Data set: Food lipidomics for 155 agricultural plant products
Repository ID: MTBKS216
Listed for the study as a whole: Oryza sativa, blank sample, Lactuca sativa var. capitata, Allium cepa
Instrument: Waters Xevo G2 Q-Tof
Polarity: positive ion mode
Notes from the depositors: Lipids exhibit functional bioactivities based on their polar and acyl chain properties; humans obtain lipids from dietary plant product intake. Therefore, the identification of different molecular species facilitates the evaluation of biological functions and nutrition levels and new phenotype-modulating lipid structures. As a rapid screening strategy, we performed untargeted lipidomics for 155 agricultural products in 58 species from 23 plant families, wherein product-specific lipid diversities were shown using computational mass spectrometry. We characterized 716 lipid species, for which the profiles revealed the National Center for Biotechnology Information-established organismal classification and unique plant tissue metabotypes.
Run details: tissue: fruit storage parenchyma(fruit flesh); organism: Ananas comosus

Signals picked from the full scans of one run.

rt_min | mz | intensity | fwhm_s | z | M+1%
6.25 | 714.500 | 5.1e2 | 4 | - | -
6.25 | 171.154 | 3.8e2 | 5 | - | -
6.25 | 1051.799 | 3.4e2 | 2 | - | -
6.25 | 691.509 | 2.9e2 | 2 | - | -
6.25 | 603.538 | 2.8e2 | 2 | - | -
6.25 | 199.172 | 2.7e2 | 2 | - | -
6.25 | 983.752 | 2.6e2 | 3 | - | -
6.26 | 155.121 | 3.8e2 | 2 | - | -
6.26 | 900.783 | 3.6e2 | 5 | - | -
6.26 | 689.492 | 2.7e2 | 9 | - | -
6.26 | 1011.779 | 7.0e2 | 2 | - | -
6.26 | 999.796 | 5.8e2 | 2 | - | -
6.26 | 873.745 | 3.3e2 | 3 | - | -
6.26 | 769.688 | 2.9e2 | 4 | - | -
6.26 | 697.489 | 2.8e2 | 2 | - | -
6.26 | 865.673 | 6.6e2 | 5 | - | -
6.26 | 983.801 | 5.7e2 | 3 | - | -
6.26 | 846.718 | 4.9e2 | 5 | - | -
6.26 | 875.650 | 2.7e2 | 8 | - | -
6.27 | 900.758 | 8.6e2 | 5 | - | -
6.27 | 1036.797 | 4.1e2 | 5 | - | -
6.27 | 886.739 | 3.8e2 | 3 | - | -
6.27 | 693.516 | 3.2e2 | 6 | - | -
6.28 | 872.738 | 5.8e2 | 3 | - | -
6.28 | 928.747 | 3.4e2 | 2 | - | -
6.28 | 158.150 | 3.2e2 | 6 | - | -
6.28 | 835.702 | 2.9e2 | 4 | - | -
6.28 | 880.663 | 2.8e2 | 4 | - | -
6.29 | 842.667 | 9.1e2 | 4 | - | -
6.29 | 398.387 | 6.1e2 | 4 | - | -
6.29 | 719.544 | 4.9e2 | 4 | - | -
6.29 | 870.734 | 4.1e2 | 5 | - | -
6.29 | 903.778 | 3.8e2 | 4 | - | -
6.30 | 690.509 | 6.3e2 | 8 | - | -
6.30 | 879.645 | 4.4e2 | 4 | - | -
6.30 | 861.710 | 4.2e2 | 3 | - | -
6.30 | 1025.807 | 3.7e2 | 3 | - | -
6.30 | 697.478 | 3.4e2 | 3 | - | -
6.31 | 842.659 | 6.9e2 | 4 | - | -
6.31 | 1009.808 | 6.8e2 | 9 | - | -
6.31 | 643.543 | 5.4e2 | 3 | - | -
6.31 | 761.573 | 3.4e2 | 5 | - | -
6.31 | 251.190 | 3.1e2 | 5 | - | -
6.32 | 570.527 | 6.3e2 | 4 | - | -
6.32 | 114.092 | 5.4e2 | 6 | - | -
6.32 | 171.146 | 5.1e2 | 3 | - | -
6.32 | 301.221 | 3.6e2 | 4 | - | -
6.32 | 873.711 | 3.5e2 | 4 | - | -
6.32 | 1063.811 | 4.4e2 | 6 | 1 | 75
6.32 | 552.448 | 4.3e2 | 2 | - | -
6.32 | 874.664 | 4.1e2 | 2 | - | -
6.32 | 844.675 | 2.9e2 | 6 | 1 | 76
6.32 | 1010.799 | 2.8e2 | 3 | - | -
6.33 | 642.547 | 9.6e2 | 4 | - | -
6.33 | 1025.828 | 6.6e2 | 2 | - | -
6.33 | 834.720 | 6.2e2 | 4 | - | -
6.33 | 998.777 | 3.3e2 | 2 | - | -
6.33 | 199.169 | 3.0e2 | 3 | - | -
6.33 | 1008.802 | 9.1e2 | 4 | - | -
6.33 | 111.093 | 6.1e2 | 3 | - | -
6.33 | 398.392 | 4.5e2 | 2 | - | -
6.33 | 898.708 | 3.1e2 | 2 | - | -
6.33 | 428.379 | 2.9e2 | 2 | - | -
6.34 | 169.135 | 7.3e2 | 11 | - | -
6.34 | 149.020 | 5.9e2 | 6 | - | -
6.34 | 190.960 | 8.7e2 | 9 | - | -
6.34 | 1008.815 | 8.0e2 | 3 | - | -
6.34 | 684.684 | 7.8e2 | 6 | - | -
6.34 | 1067.771 | 6.5e2 | 2 | - | -
6.34 | 865.655 | 4.6e2 | 1 | - | -
6.34 | 338.344 | 4.1e2 | 5 | - | -
6.34 | 712.487 | 3.1e2 | 2 | - | -
6.34 | 874.629 | 2.9e2 | 5 | - | -
6.35 | 149.932 | 9.5e2 | 19 | - | -
6.35 | 139.125 | 4.8e2 | 3 | - | -
6.35 | 852.641 | 4.5e2 | 6 | - | -
6.35 | 279.157 | 4.0e2 | 4 | - | -
6.35 | 761.586 | 3.6e2 | 4 | - | -
6.35 | 151.122 | 3.4e2 | 2 | - | -
6.35 | 1036.810 | 7.1e2 | 3 | - | -
6.35 | 744.603 | 5.4e2 | 4 | - | -
6.35 | 705.667 | 3.1e2 | 3 | - | -
6.35 | 1031.804 | 2.8e2 | 3 | - | -
6.36 | 786.606 | 8.7e2 | 9 | - | -
6.36 | 125.107 | 4.5e2 | 2 | - | -
6.36 | 844.666 | 4.4e2 | 6 | - | -
6.36 | 740.721 | 4.3e2 | 4 | - | -
6.36 | 714.698 | 2.8e2 | 3 | - | -
6.36 | 649.595 | 9.5e2 | 8 | - | -
6.36 | 740.709 | 4.4e2 | 4 | - | -
6.36 | 748.683 | 4.3e2 | 4 | - | -
6.36 | 167.033 | 4.2e2 | 12 | - | -
6.38 | 668.617 | 9.3e2 | 2 | - | -
6.38 | 782.574 | 2.9e2 | 4 | - | -
6.39 | 713.692 | 6.2e2 | 5 | - | -
6.39 | 613.568 | 5.1e2 | 7 | - | -
6.39 | 684.656 | 4.4e2 | 5 | - | -
6.39 | 840.600 | 4.4e2 | 4 | - | -
6.43 | 1045.738 | 9.9e2 | 6 | 1 | 55
6.43 | 719.529 | 3.8e2 | 10 | - | -
6.45 | 647.469 | 9.9e2 | 5 | - | -
6.45 | 716.519 | 4.7e2 | 6 | - | -
6.45 | 794.365 | 3.9e2 | 6 | - | -
6.45 | 860.736 | 3.2e2 | 7 | - | -
6.45 | 155.119 | 2.8e2 | 9 | - | -
6.47 | 279.162 | 4.5e2 | 5 | - | -
6.47 | 158.155 | 3.2e2 | 9 | - | -
6.48 | 784.657 | 7.3e2 | 4 | 1 | 52
6.48 | 1053.842 | 6.4e2 | 5 | - | -
6.48 | 755.350 | 4.9e2 | 6 | - | -
6.48 | 552.435 | 4.3e2 | 5 | - | -
6.50 | 553.440 | 6.9e2 | 3 | - | -
6.50 | 753.365 | 3.8e2 | 2 | - | -
6.50 | 1093.792 | 5.6e2 | 3 | - | -
6.50 | 1088.824 | 5.1e2 | 2 | - | -
6.50 | 128.109 | 4.5e2 | 7 | - | -
6.50 | 691.516 | 3.1e2 | 2 | - | -
6.50 | 693.544 | 3.0e2 | 4 | - | -
6.50 | 647.599 | 7.3e2 | 2 | - | -
6.50 | 1093.879 | 4.5e2 | 1 | - | -
6.50 | 1462.960 | 4.4e2 | 4 | 1 | 84
6.50 | 450.353 | 4.2e2 | 2 | - | -
6.50 | 697.480 | 3.3e2 | 3 | - | -
6.50 | 693.455 | 3.0e2 | 6 | - | -
6.51 | 871.572 | 1.0e3 | 3 | - | -
6.51 | 1056.782 | 9.5e2 | 3 | - | -
6.51 | 427.382 | 5.9e2 | 17 | - | -
6.51 | 751.629 | 5.1e2 | 3 | - | -
6.51 | 648.452 | 3.7e2 | 1 | - | -
6.51 | 199.172 | 3.3e2 | 3 | - | -
6.51 | 338.351 | 3.8e2 | 4 | - | -
6.51 | 575.499 | 3.0e2 | 12 | - | -
6.52 | 847.744 | 4.6e2 | 2 | - | -
6.52 | 761.597 | 4.2e2 | 6 | - | -
6.52 | 873.566 | 4.1e2 | 3 | - | -
6.52 | 928.779 | 3.5e2 | 2 | - | -
6.52 | 872.714 | 2.7e2 | 2 | - | -
6.52 | 190.957 | 8.8e2 | 4 | - | -
6.52 | 690.508 | 5.5e2 | 11 | - | -
6.52 | 577.526 | 4.9e2 | 1 | - | -
6.52 | 846.713 | 4.5e2 | 5 | - | -
6.52 | 125.104 | 3.6e2 | 1 | - | -
6.52 | 874.551 | 3.0e2 | 2 | - | -
6.53 | 787.604 | 5.0e2 | 6 | - | -
6.53 | 279.156 | 3.9e2 | 2 | - | -
6.53 | 207.163 | 3.8e2 | 1 | - | -
6.53 | 553.427 | 3.1e2 | 3 | - | -
6.53 | 875.524 | 3.0e2 | 2 | - | -
6.53 | 219.177 | 2.9e2 | 8 | - | -
6.53 | 871.564 | 8.7e2 | 2 | - | -
6.53 | 1072.780 | 5.5e2 | 2 | - | -
6.53 | 773.244 | 3.4e2 | 3 | - | -
6.53 | 857.683 | 2.8e2 | 2 | - | -
6.53 | 156.115 | 2.7e2 | 2 | - | -
6.54 | 814.677 | 7.0e2 | 3 | 1 | 75
6.54 | 718.554 | 5.2e2 | 1 | - | -
6.54 | 1082.775 | 9.4e2 | 2 | - | -
6.54 | 856.669 | 5.2e2 | 2 | - | -
6.54 | 1024.790 | 4.8e2 | 2 | - | -
6.54 | 826.697 | 4.2e2 | 2 | - | -
6.54 | 870.692 | 2.9e2 | 2 | - | -
6.54 | 751.640 | 2.9e2 | 2 | - | -
6.54 | 856.687 | 5.4e2 | 2 | - | -
6.54 | 183.152 | 4.4e2 | 2 | - | -
6.54 | 786.562 | 3.7e2 | 3 | - | -
6.54 | 758.559 | 3.3e2 | 1 | - | -
6.54 | 900.746 | 2.8e2 | 2 | - | -
6.55 | 891.687 | 7.7e2 | 4 | - | -
6.55 | 338.342 | 7.2e2 | 3 | - | -
6.55 | 825.683 | 5.5e2 | 6 | - | -
6.55 | 872.726 | 3.5e2 | 2 | - | -
6.55 | 560.447 | 3.2e2 | 2 | - | -
6.55 | 903.563 | 2.9e2 | 2 | - | -
6.55 | 774.276 | 9.8e2 | 2 | 1 | 48
6.55 | 692.526 | 9.2e2 | 8 | 1 | 34
6.55 | 891.705 | 5.3e2 | 2 | - | -
6.55 | 715.515 | 4.5e2 | 2 | - | -
6.55 | 784.594 | 3.6e2 | 3 | - | -
6.56 | 1081.779 | 8.7e2 | 5 | - | -
6.56 | 111.093 | 8.7e2 | 2 | - | -
6.56 | 183.146 | 6.8e2 | 2 | - | -
6.56 | 788.606 | 5.9e2 | 2 | - | -
6.56 | 652.668 | 5.8e2 | 1 | - | -
6.56 | 207.156 | 3.7e2 | 2 | - | -
6.56 | 128.106 | 3.0e2 | 9 | - | -
6.56 | 1052.816 | 8.4e2 | 3 | 1 | 44
6.57 | 786.597 | 6.5e2 | 15 | - | -
6.57 | 450.362 | 3.2e2 | 3 | - | -
6.57 | 190.960 | 9.4e2 | 3 | - | -
6.57 | 129.103 | 5.2e2 | 5 | - | -
6.57 | 1172.870 | 2.7e2 | 3 | - | -
6.57 | 692.535 | 6.4e2 | 2 | - | -
6.57 | 1082.797 | 6.2e2 | 3 | - | -
6.57 | 630.596 | 3.6e2 | 3 | - | -
6.58 | 772.291 | 5.7e2 | 1 | - | -
6.58 | 761.589 | 4.4e2 | 1 | - | -
6.58 | 719.540 | 7.2e2 | 2 | - | -
6.59 | 338.334 | 5.5e2 | 2 | - | -
6.59 | 1077.855 | 5.5e2 | 3 | - | -
6.59 | 139.122 | 5.3e2 | 2 | - | -
6.59 | 844.704 | 3.3e2 | 2 | - | -
6.59 | 672.637 | 3.2e2 | 3 | - | -
6.59 | 628.565 | 5.8e2 | 1 | - | -
6.59 | 726.700 | 3.1e2 | 3 | - | -
6.60 | 834.212 | 9.0e2 | 1 | - | -
6.60 | 630.579 | 4.5e2 | 2 | - | -
6.60 | 169.133 | 7.3e2 | 9 | - | -
6.60 | 787.613 | 5.8e2 | 1 | - | -
6.61 | 716.507 | 9.5e2 | 2 | - | -
6.61 | 754.737 | 7.9e2 | 3 | - | -
6.61 | 698.496 | 4.3e2 | 2 | - | -
6.61 | 560.457 | 3.2e2 | 4 | - | -
6.61 | 371.314 | 2.6e2 | 2 | - | -
6.61 | 718.533 | 8.4e2 | 5 | - | -
6.61 | 866.672 | 4.0e2 | 2 | - | -
6.61 | 1038.816 | 9.2e2 | 6 | 1 | 80
6.61 | 392.283 | 5.3e2 | 2 | - | -
6.61 | 714.505 | 3.8e2 | 2 | - | -
6.62 | 151.123 | 7.1e2 | 3 | - | -
6.62 | 690.502 | 4.7e2 | 4 | 1 | 46
6.62 | 546.522 | 4.5e2 | 2 | - | -
6.62 | 547.530 | 2.7e2 | 2 | - | -
6.62 | 427.380 | 9.4e2 | 2 | - | -
6.62 | 1078.850 | 4.1e2 | 3 | - | -
6.62 | 301.224 | 3.3e2 | 3 | - | -
6.63 | 1077.811 | 5.7e2 | 3 | - | -
6.63 | 760.578 | 7.1e2 | 2 | 1 | 37
6.63 | 114.092 | 4.0e2 | 6 | - | -
6.63 | 697.488 | 2.8e2 | 7 | - | -
6.64 | 1000.799 | 8.0e2 | 3 | - | -
6.64 | 833.238 | 4.7e2 | 3 | - | -
6.64 | 635.403 | 3.0e2 | 2 | - | -
6.64 | 1001.794 | 9.3e2 | 2 | - | -
6.64 | 718.545 | 7.4e2 | 3 | - | -
6.64 | 147.934 | 6.8e2 | 3 | - | -
6.64 | 1040.834 | 4.5e2 | 2 | - | -
6.64 | 125.102 | 4.5e2 | 2 | - | -
6.64 | 450.358 | 3.5e2 | 1 | - | -
6.65 | 865.694 | 5.4e2 | 5 | - | -
6.65 | 761.591 | 3.6e2 | 3 | - | -
6.65 | 693.521 | 9.7e2 | 2 | - | -
6.65 | 279.157 | 3.3e2 | 4 | - | -
6.65 | 695.456 | 3.3e2 | 2 | - | -
6.65 | 872.636 | 3.1e2 | 2 | - | -
6.65 | 128.106 | 4.6e2 | 1 | - | -
6.66 | 427.372 | 6.3e2 | 4 | - | -
6.66 | 574.546 | 4.0e2 | 2 | - | -
6.66 | 782.587 | 3.1e2 | 4 | - | -
6.66 | 139.123 | 6.5e2 | 2 | - | -
6.66 | 692.523 | 6.4e2 | 2 | - | -
6.66 | 760.591 | 5.6e2 | 3 | - | -
6.67 | 273.253 | 6.2e2 | 2 | - | -
6.67 | 844.689 | 4.8e2 | 2 | - | -
6.67 | 786.580 | 3.5e2 | 2 | - | -
6.67 | 663.406 | 2.7e2 | 1 | - | -
6.68 | 872.580 | 6.6e2 | 2 | - | -
6.68 | 125.109 | 5.5e2 | 8 | - | -
6.68 | 716.525 | 5.1e2 | 2 | - | -
6.68 | 1047.779 | 4.7e2 | 1 | - | -
6.68 | 691.502 | 4.6e2 | 1 | - | -
6.68 | 714.503 | 4.0e2 | 3 | - | -
6.68 | 867.674 | 3.9e2 | 2 | - | -
6.68 | 661.416 | 3.2e2 | 3 | - | -
6.68 | 546.538 | 2.7e2 | 1 | - | -
6.68 | 273.258 | 7.9e2 | 5 | - | -
6.68 | 692.536 | 4.9e2 | 2 | - | -
6.68 | 865.673 | 4.3e2 | 1 | - | -
6.68 | 688.479 | 3.2e2 | 3 | - | -
6.69 | 573.560 | 6.0e2 | 3 | - | -
6.69 | 866.683 | 4.2e2 | 2 | - | -
6.69 | 300.288 | 4.9e2 | 3 | - | -
6.69 | 674.623 | 4.3e2 | 2 | - | -
6.69 | 697.472 | 4.1e2 | 5 | - | -
6.69 | 929.620 | 3.8e2 | 3 | - | -
6.69 | 763.702 | 3.4e2 | 2 | - | -
6.70 | 171.148 | 6.7e2 | 9 | - | -
6.70 | 689.661 | 6.2e2 | 4 | - | -
6.70 | 716.655 | 5.5e2 | 2 | - | -
6.70 | 1068.869 | 4.9e2 | 3 | - | -
6.70 | 872.711 | 4.7e2 | 4 | - | -
6.70 | 1047.759 | 2.8e2 | 3 | - | -
6.70 | 171.152 | 5.5e2 | 2 | - | -
6.70 | 674.649 | 5.3e2 | 3 | - | -
6.70 | 125.105 | 5.2e2 | 1 | - | -
6.70 | 199.168 | 4.5e2 | 2 | - | -
6.71 | 1032.801 | 8.4e2 | 3 | - | -
6.71 | 1032.741 | 7.8e2 | 3 | - | -
6.71 | 886.763 | 5.4e2 | 2 | - | -
6.71 | 660.635 | 4.2e2 | 4 | - | -
6.71 | 756.565 | 3.5e2 | 1 | - | -
6.72 | 760.579 | 6.6e2 | 2 | - | -
6.72 | 183.149 | 4.3e2 | 2 | - | -
6.72 | 687.644 | 7.4e2 | 2 | - | -
6.72 | 1029.826 | 4.6e2 | 3 | - | -
6.72 | 716.669 | 4.0e2 | 2 | - | -
6.72 | 401.380 | 2.9e2 | 2 | - | -
6.72 | 338.344 | 4.4e2 | 3 | - | -
6.73 | 760.591 | 7.4e2 | 2 | - | -
6.73 | 169.132 | 6.1e2 | 2 | - | -
6.73 | 660.624 | 3.1e2 | 4 | - | -
6.73 | 190.956 | 7.3e2 | 6 | - | -
6.73 | 720.661 | 7.2e2 | 2 | - | -
6.73 | 118.087 | 3.0e2 | 3 | - | -
6.73 | 419.316 | 2.8e2 | 4 | - | -
6.74 | 718.538 | 8.6e2 | 17 | - | -
6.74 | 716.506 | 4.4e2 | 3 | - | -
6.74 | 872.566 | 3.0e2 | 2 | - | -
6.74 | 574.492 | 2.9e2 | 2 | - | -
6.74 | 750.621 | 6.7e2 | 1 | - | -
6.74 | 155.115 | 5.3e2 | 3 | - | -
6.74 | 761.587 | 4.4e2 | 3 | - | -
6.74 | 1465.983 | 4.1e2 | 4 | - | -
6.74 | 1033.759 | 3.9e2 | 1 | - | -
6.75 | 891.693 | 5.3e2 | 2 | 1 | 40
6.75 | 832.232 | 4.9e2 | 1 | - | -
6.75 | 1102.830 | 4.8e2 | 3 | - | -
6.75 | 128.110 | 3.6e2 | 2 | - | -
6.75 | 1054.814 | 8.9e2 | 2 | - | -
6.75 | 721.658 | 7.6e2 | 2 | - | -
6.75 | 147.935 | 6.7e2 | 2 | - | -
6.75 | 690.510 | 5.6e2 | 2 | - | -
6.75 | 1465.020 | 5.4e2 | 2 | - | -
6.75 | 1055.843 | 4.0e2 | 4 | - | -
6.75 | 886.740 | 3.2e2 | 2 | - | -
6.75 | 577.514 | 3.1e2 | 2 | - | -
6.76 | 723.478 | 6.4e2 | 1 | - | -
6.76 | 114.093 | 3.5e2 | 4 | - | -
6.76 | 207.160 | 4.6e2 | 4 | - | -
6.77 | 782.564 | 3.3e2 | 1 | - | -
6.77 | 128.105 | 4.6e2 | 2 | - | -
6.78 | 900.768 | 4.0e2 | 2 | - | -
6.78 | 716.520 | 3.7e2 | 6 | - | -
6.78 | 697.476 | 3.4e2 | 11 | - | -
6.78 | 149.020 | 8.7e2 | 1 | - | -
6.78 | 171.145 | 7.4e2 | 2 | - | -
6.78 | 760.574 | 5.7e2 | 5 | - | -
6.78 | 1464.966 | 5.4e2 | 2 | - | -
6.78 | 720.635 | 4.5e2 | 2 | - | -
6.78 | 279.154 | 4.0e2 | 3 | - | -
6.79 | 721.648 | 5.9e2 | 2 | - | -
6.79 | 149.027 | 5.7e2 | 2 | - | -
6.79 | 787.609 | 3.7e2 | 2 | - | -
6.79 | 114.093 | 3.6e2 | 2 | - | -
6.79 | 693.520 | 2.8e2 | 5 | - | -
6.79 | 712.480 | 2.7e2 | 2 | - | -
6.79 | 1055.857 | 6.6e2 | 1 | - | -
6.79 | 690.499 | 5.2e2 | 2 | - | -
6.79 | 167.034 | 4.8e2 | 21 | - | -
6.79 | 155.116 | 4.1e2 | 7 | - | -
6.79 | 688.504 | 5.2e2 | 2 | - | -
6.79 | 392.292 | 5.0e2 | 8 | - | -
6.79 | 155.109 | 2.6e2 | 3 | - | -
6.80 | 675.482 | 3.1e2 | 2 | - | -
6.80 | 190.960 | 9.9e2 | 3 | - | -
6.80 | 761.562 | 3.7e2 | 2 | - | -
6.80 | 1465.999 | 3.3e2 | 3 | - | -
6.80 | 118.086 | 2.9e2 | 2 | - | -
6.80 | 693.445 | 2.8e2 | 2 | - | -
6.81 | 692.528 | 6.1e2 | 2 | - | -
6.81 | 171.137 | 4.0e2 | 4 | - | -
6.81 | 708.651 | 4.0e2 | 2 | - | -
6.81 | 762.697 | 3.8e2 | 2 | - | -
6.81 | 199.173 | 2.9e2 | 5 | - | -
6.82 | 867.680 | 4.1e2 | 3 | - | -
6.83 | 1079.869 | 3.2e2 | 7 | - | -
6.83 | 935.281 | 3.0e2 | 6 | - | -
6.86 | 692.522 | 5.8e2 | 10 | - | -
6.86 | 858.695 | 5.0e2 | 6 | - | -
6.88 | 190.955 | 8.4e2 | 8 | - | -
6.88 | 908.095 | 3.9e2 | 6 | - | -
6.89 | 712.610 | 5.6e2 | 7 | - | -
6.89 | 661.624 | 5.1e2 | 5 | - | -
6.89 | 702.669 | 5.0e2 | 5 | - | -
6.91 | 871.569 | 6.1e2 | 12 | - | -
6.91 | 786.602 | 5.4e2 | 10 | 1 | 48
6.91 | 139.124 | 3.9e2 | 10 | - | -
6.91 | 937.731 | 3.7e2 | 6 | - | -
6.96 | 301.211 | 4.1e2 | 4 | - | -
6.96 | 428.383 | 3.5e2 | 3 | - | -
6.96 | 1060.828 | 3.4e2 | 4 | - | -
6.96 | 1467.024 | 2.9e2 | 4 | - | -
6.96 | 760.599 | 4.6e2 | 2 | - | -
6.96 | 392.279 | 4.4e2 | 3 | - | -
6.96 | 872.580 | 3.1e2 | 3 | - | -
6.97 | 427.385 | 4.4e2 | 3 | - | -
6.97 | 786.570 | 3.7e2 | 2 | - | -
6.97 | 716.526 | 3.6e2 | 3 | - | -
6.98 | 701.528 | 3.9e2 | 2 | - | -
6.98 | 1468.029 | 3.8e2 | 2 | - | -
6.98 | 371.312 | 2.8e2 | 2 | - | -
6.98 | 125.107 | 4.7e2 | 1 | - | -
6.98 | 1066.844 | 4.1e2 | 1 | - | -
6.98 | 688.479 | 3.2e2 | 1 | - | -
6.98 | 850.291 | 3.2e2 | 3 | - | -
6.99 | 147.928 | 9.3e2 | 1 | - | -
6.99 | 909.695 | 4.4e2 | 1 | - | -
6.99 | 251.190 | 4.0e2 | 2 | - | -
6.99 | 190.963 | 3.2e2 | 2 | - | -
7.00 | 786.603 | 6.1e2 | 3 | - | -
7.00 | 128.103 | 5.7e2 | 1 | - | -
